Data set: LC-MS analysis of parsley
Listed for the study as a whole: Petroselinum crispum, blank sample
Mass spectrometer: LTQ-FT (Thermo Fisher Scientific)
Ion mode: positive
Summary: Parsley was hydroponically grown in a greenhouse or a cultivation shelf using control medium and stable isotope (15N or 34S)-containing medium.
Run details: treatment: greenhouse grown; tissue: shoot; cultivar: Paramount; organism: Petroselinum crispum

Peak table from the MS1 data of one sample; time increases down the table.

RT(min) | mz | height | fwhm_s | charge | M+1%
47.47 | 701.3574 | 5.9e4 | 14 | - | -
47.47 | 718.3835 | 3.7e4 | 21 | - | -
47.47 | 609.3489 | 2.4e4 | 19 | - | -
47.47 | 650.9230 | 1.4e4 | 20 | - | -
47.53 | 436.2175 | 1.0e5 | 24 | 1 | 22
47.53 | 663.2671 | 8.6e4 | 19 | 1 | 30
47.53 | 845.4389 | 6.5e4 | 39 | - | -
47.53 | 372.2587 | 5.3e4 | 20 | - | -
47.53 | 566.3159 | 4.7e4 | 19 | - | -
47.53 | 519.1134 | 3.4e4 | 15 | - | -
47.53 | 785.2717 | 2.7e4 | 15 | - | -
47.58 | 479.1185 | 1.9e5 | 31 | 1 | 23
47.58 | 593.2781 | 9.8e4 | 16 | - | -
47.58 | 592.2217 | 5.1e4 | 20 | - | -
47.58 | 460.2179 | 4.5e4 | 16 | - | -
47.58 | 862.4625 | 2.7e4 | 35 | - | -
47.58 | 287.2220 | 1.8e4 | 24 | - | -
47.67 | 451.0870 | 1.3e5 | 17 | - | -
47.67 | 525.3630 | 9.0e4 | 20 | 1 | 36
47.67 | 823.2645 | 8.4e4 | 13 | - | -
47.67 | 449.1086 | 2.9e4 | 21 | - | -
47.74 | 342.2302 | 1.2e5 | 17 | - | -
47.74 | 459.1490 | 7.2e4 | 17 | - | -
47.74 | 375.1546 | 6.2e4 | 17 | - | -
47.74 | 523.3462 | 5.8e4 | 34 | - | -
47.74 | 388.1605 | 3.3e4 | 28 | - | -
47.74 | 649.1420 | 2.6e4 | 20 | - | -
47.74 | 846.4368 | 2.1e4 | 35 | - | -
47.81 | 948.4565 | 2.9e4 | 34 | - | -
47.87 | 737.2293 | 1.9e5 | 15 | 1 | 35
47.87 | 399.1653 | 1.0e5 | 23 | - | -
47.87 | 828.4613 | 9.7e4 | 15 | - | -
47.87 | 931.4388 | 4.2e4 | 23 | - | -
47.87 | 562.3459 | 3.6e4 | 18 | - | -
47.87 | 693.2773 | 3.4e4 | 18 | - | -
47.87 | 249.0609 | 2.1e4 | 28 | - | -
47.93 | 636.3796 | 1.7e5 | 21 | 1 | 28
47.93 | 464.2492 | 1.5e5 | 18 | - | -
47.93 | 592.3741 | 1.4e5 | 18 | 1 | 34
47.93 | 569.2982 | 9.9e4 | 15 | - | -
47.93 | 677.2815 | 7.3e4 | 15 | - | -
47.93 | 1084.2648 | 6.5e4 | 15 | - | -
47.93 | 432.1868 | 5.1e4 | 24 | - | -
47.93 | 425.0913 | 3.3e4 | 31 | - | -
47.93 | 665.3624 | 1.5e4 | 21 | - | -
47.99 | 507.1860 | 1.1e5 | 14 | - | -
47.99 | 542.2234 | 9.5e4 | 14 | - | -
47.99 | 339.0919 | 9.0e4 | 17 | - | -
47.99 | 492.2440 | 5.3e4 | 20 | - | -
47.99 | 688.2837 | 3.5e4 | 15 | - | -
48.05 | 521.1285 | 1.6e5 | 13 | - | -
48.05 | 436.2184 | 1.2e5 | 17 | - | -
48.10 | 249.2056 | 3.6e4 | 21 | - | -
48.25 | 651.3923 | 1.5e5 | 24 | - | -
48.25 | 130.2344 | 1.1e5 | 30 | - | -
48.25 | 650.3102 | 4.4e4 | 18 | - | -
48.25 | 650.4717 | 4.2e4 | 24 | - | -
48.25 | 652.5004 | 2.4e4 | 24 | - | -
48.29 | 650.8830 | 1.1e5 | 24 | - | -
48.29 | 519.1154 | 6.8e4 | 40 | - | -
48.29 | 502.2955 | 5.3e4 | 19 | - | -
48.29 | 650.3936 | 4.6e4 | 21 | - | -
48.29 | 650.2699 | 3.3e4 | 24 | - | -
48.29 | 649.7817 | 3.1e4 | 27 | - | -
48.34 | 651.3503 | 1.5e5 | 30 | - | -
48.34 | 650.9260 | 1.1e5 | 27 | 2 | 78
48.34 | 651.4732 | 9.2e4 | 24 | - | -
48.34 | 654.3175 | 6.9e4 | 15 | - | -
48.34 | 693.4182 | 4.4e4 | 11 | - | -
48.34 | 650.3514 | 2.7e4 | 24 | - | -
48.39 | 207.1018 | 4.5e4 | 46 | - | -
48.39 | 650.4319 | 3.4e4 | 27 | - | -
48.44 | 271.0603 | 5.5e4 | 40 | - | -
48.50 | 462.2347 | 1.3e5 | 15 | - | -
48.50 | 523.3473 | 1.1e5 | 19 | - | -
48.50 | 520.3144 | 7.3e4 | 18 | - | -
48.56 | 629.2965 | 1.3e5 | 12 | - | -
48.56 | 680.4074 | 1.1e5 | 12 | - | -
48.56 | 652.3953 | 1.0e5 | 18 | - | -
48.56 | 613.3243 | 6.2e4 | 12 | - | -
48.71 | 642.2137 | 4.5e4 | 19 | - | -
48.76 | 535.1082 | 9.4e4 | 14 | - | -
48.82 | 721.1967 | 6.9e4 | 16 | - | -
48.82 | 681.3798 | 4.8e4 | 13 | - | -
48.82 | 565.1565 | 3.3e4 | 35 | - | -
48.82 | 198.1852 | 2.4e4 | 29 | - | -
48.88 | 612.2439 | 4.1e4 | 17 | - | -
48.88 | 425.0913 | 3.2e4 | 13 | - | -
48.88 | 681.4696 | 2.9e4 | 16 | - | -
48.93 | 399.1650 | 1.5e5 | 23 | 1 | 25
48.98 | 291.1343 | 6.8e4 | 25 | - | -
48.98 | 463.2382 | 2.4e4 | 12 | - | -
49.03 | 644.3497 | 1.3e5 | 21 | 1 | 32
49.03 | 492.2435 | 4.0e4 | 25 | - | -
49.08 | 680.4228 | 1.6e5 | 19 | 1 | 53
49.08 | 673.3235 | 9.5e4 | 12 | - | -
49.08 | 564.3416 | 7.0e4 | 22 | - | -
49.08 | 289.2376 | 5.6e4 | 30 | - | -
49.08 | 724.4328 | 4.7e4 | 15 | - | -
49.13 | 518.2236 | 1.3e5 | 13 | - | -
49.18 | 681.9905 | 3.1e4 | 44 | - | -
49.24 | 549.1243 | 6.4e4 | 21 | - | -
49.24 | 682.0536 | 5.9e4 | 40 | - | -
49.24 | 680.9115 | 5.1e4 | 48 | - | -
49.24 | 681.4706 | 3.9e4 | 22 | - | -
49.24 | 136.2369 | 3.9e4 | 33 | - | -
49.24 | 686.1930 | 2.5e4 | 25 | - | -
49.31 | 798.5041 | 8.8e4 | 15 | - | -
49.31 | 680.9593 | 5.5e4 | 47 | - | -
49.37 | 523.3473 | 1.5e5 | 15 | - | -
49.37 | 474.1971 | 1.1e5 | 19 | - | -
49.37 | 460.3121 | 8.1e4 | 19 | - | -
49.37 | 467.0956 | 7.8e4 | 19 | - | -
49.37 | 466.2645 | 6.6e4 | 11 | - | -
49.37 | 700.2065 | 5.3e4 | 42 | - | -
49.37 | 565.1209 | 3.7e4 | 24 | - | -
49.43 | 488.1769 | 8.1e4 | 22 | - | -
49.43 | 464.2487 | 8.0e4 | 22 | - | -
49.43 | 451.1216 | 6.3e4 | 19 | - | -
49.43 | 683.3133 | 2.1e4 | 41 | - | -
49.55 | 521.3326 | 5.8e4 | 15 | - | -
49.55 | 538.3573 | 5.2e4 | 23 | - | -
49.55 | 594.2352 | 5.0e4 | 20 | - | -
49.62 | 1332.3222 | 1.3e5 | 27 | 1 | 48
49.62 | 331.1943 | 7.8e4 | 19 | - | -
49.62 | 339.7083 | 7.8e4 | 19 | - | -
49.62 | 596.2547 | 5.1e4 | 16 | - | -
49.62 | 649.2533 | 1.7e4 | 53 | - | -
49.69 | 608.3678 | 6.6e4 | 16 | - | -
49.69 | 436.2176 | 4.4e4 | 29 | - | -
49.69 | 174.0761 | 1.0e4 | 38 | - | -
49.76 | 1417.3186 | 2.1e5 | 22 | 1 | 68
49.76 | 677.2825 | 1.2e5 | 21 | 1 | 40
49.83 | 1473.3120 | 2.0e5 | 13 | 1 | 75
49.83 | 1387.3037 | 1.2e5 | 18 | 1 | 62
49.83 | 607.1658 | 1.1e5 | 17 | - | -
49.83 | 425.0928 | 8.3e4 | 25 | - | -
49.83 | 736.9491 | 2.1e4 | 22 | - | -
49.90 | 584.2556 | 1.2e5 | 22 | - | -
49.90 | 530.1870 | 8.5e4 | 22 | - | -
49.90 | 513.1596 | 5.9e4 | 18 | - | -
49.90 | 1099.4221 | 4.6e4 | 26 | - | -
49.90 | 435.1303 | 3.8e4 | 22 | - | -
49.90 | 651.3086 | 1.8e4 | 38 | - | -
49.98 | 545.2017 | 8.3e4 | 18 | - | -
49.98 | 654.2980 | 6.9e4 | 22 | - | -
49.98 | 483.1343 | 6.7e4 | 18 | - | -
49.98 | 510.2547 | 5.3e4 | 42 | - | -
49.98 | 476.2488 | 4.1e4 | 31 | - | -
49.98 | 484.2188 | 2.4e4 | 22 | - | -
49.98 | 849.9795 | 2.3e4 | 63 | - | -
50.06 | 705.4087 | 1.1e5 | 17 | - | -
50.06 | 353.2080 | 1.0e5 | 17 | - | -
50.06 | 565.1559 | 7.3e4 | 38 | - | -
50.06 | 654.1644 | 4.4e4 | 61 | - | -
50.13 | 504.3384 | 1.4e5 | 17 | - | -
50.13 | 317.1958 | 9.8e4 | 21 | - | -
50.13 | 549.2902 | 4.8e4 | 17 | - | -
50.13 | 295.1021 | 4.5e4 | 25 | - | -
50.13 | 609.3481 | 4.3e4 | 29 | - | -
50.13 | 595.1704 | 1.3e4 | 17 | - | -
50.19 | 464.2491 | 1.7e5 | 16 | - | -
50.19 | 449.2382 | 1.7e5 | 21 | 1 | 24
50.19 | 486.2545 | 1.2e5 | 20 | - | -
50.19 | 538.3585 | 7.8e4 | 24 | - | -
50.19 | 652.3929 | 5.3e4 | 20 | - | -
50.19 | 535.1086 | 5.2e4 | 24 | - | -
50.19 | 447.2226 | 3.7e4 | 16 | - | -
50.26 | 462.2332 | 2.0e5 | 20 | 1 | 25
50.26 | 398.2383 | 9.7e4 | 20 | - | -
50.26 | 521.3326 | 8.1e4 | 20 | - | -
50.26 | 474.1604 | 4.8e4 | 24 | - | -
50.32 | 553.1548 | 8.1e4 | 20 | - | -
50.32 | 683.3872 | 4.9e4 | 33 | - | -
50.38 | 755.4058 | 1.8e4 | 49 | - | -
50.46 | 401.2530 | 1.9e5 | 16 | - | -
50.46 | 383.7345 | 1.7e5 | 16 | - | -
50.46 | 375.2213 | 6.8e4 | 16 | - | -
50.46 | 425.0927 | 6.0e4 | 50 | - | -
50.46 | 483.1858 | 4.4e4 | 15 | - | -
50.52 | 1255.2649 | 2.0e5 | 20 | 1 | 64
50.52 | 1169.2655 | 1.5e5 | 29 | 1 | 57
50.52 | 436.2180 | 9.9e4 | 29 | - | -
50.52 | 440.2484 | 5.9e4 | 15 | - | -
50.52 | 198.1850 | 1.9e4 | 137 | - | -
50.58 | 1285.2670 | 1.0e5 | 21 | - | -
50.58 | 519.0398 | 5.9e4 | 25 | 1 | 28
50.58 | 271.0601 | 5.1e4 | 33 | - | -
50.58 | 224.1856 | 1.5e4 | 63 | - | -
50.58 | 519.2893 | 1.5e4 | 39 | - | -
50.64 | 741.2030 | 4.1e4 | 25 | - | -
50.64 | 476.2461 | 3.3e4 | 29 | - | -
50.71 | 459.2223 | 1.0e5 | 21 | - | -
50.71 | 559.1445 | 5.6e4 | 26 | - | -
50.71 | 594.1828 | 5.2e4 | 26 | - | -
50.71 | 395.0972 | 2.4e4 | 23 | - | -
50.80 | 548.3640 | 1.5e5 | 22 | 1 | 26
50.80 | 572.2545 | 1.5e5 | 23 | 1 | 25
50.80 | 520.2011 | 1.8e4 | 18 | - | -
50.80 | 523.3517 | 1.3e4 | 50 | - | -
